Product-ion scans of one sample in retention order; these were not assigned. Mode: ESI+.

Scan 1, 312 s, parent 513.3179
|mass/charge|Relative [%]|
|---:|---:|
|513.3190|100|
|327.1946|12|
|184.0735|4|
|459.2059|3|
|197.1305|3|

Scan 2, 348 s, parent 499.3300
|mass/charge|Relative [%]|
|---:|---:|
|499.3236|100|
|115.0368|13|
|164.0087|10|
|120.9662|9|
|407.2765|9|
|337.2755|9|
|126.0222|7|
|185.1268|6|
|189.8462|6|
|85.9514|6|
|59.0497|6|
|57.0339|5|
|65.0303|4|

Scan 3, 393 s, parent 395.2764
|mass/charge|Relative [%]|
|---:|---:|
|395.2785|100|
|211.7557|5|
|103.9493|4|

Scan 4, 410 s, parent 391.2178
|mass/charge|Relative [%]|
|---:|---:|
|317.1786|100|
|335.1902|18|
|318.1830|7|

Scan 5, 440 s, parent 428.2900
|mass/charge|Relative [%]|
|---:|---:|
|428.2860|100|
|85.0287|59|
|340.7720|10|
|221.1690|9|
|136.0751|9|

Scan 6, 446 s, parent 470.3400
|mass/charge|Relative [%]|
|---:|---:|
|470.3370|100|
|321.2755|56|
|90.9767|6|
|209.1908|4|

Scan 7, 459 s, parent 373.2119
|mass/charge|Relative [%]|
|---:|---:|
|373.2124|100|
|95.0856|11|
|57.0703|10|
|81.0702|8|
|71.0858|7|
|67.0545|7|
|243.0191|7|
|116.1233|6|
|69.0702|5|
|127.1490|5|
|154.1606|5|

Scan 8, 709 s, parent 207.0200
|mass/charge|Relative [%]|
|---:|---:|
|115.9642|100|
|133.9748|30|
|184.0019|10|
|165.9913|7|
|116.9724|6|
|156.9909|3|
|165.1139|3|
|124.0868|2|
|148.0868|2|
|58.0657|2|
|142.9749|2|
|113.9639|1|
|138.9805|1|
|83.0605|1|
|116.9618|1|
|102.9564|1|
|190.0972|1|
|107.0605|1|
|114.9659|1|

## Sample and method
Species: Mus musculus
Acquired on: Q Exactive
Sample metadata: method: reverse phase C18, positive ESI, Q Exactive; material: ileum; extract: methanol-water (1:1)
Title: ABX 3D Mouse Plates 1-16
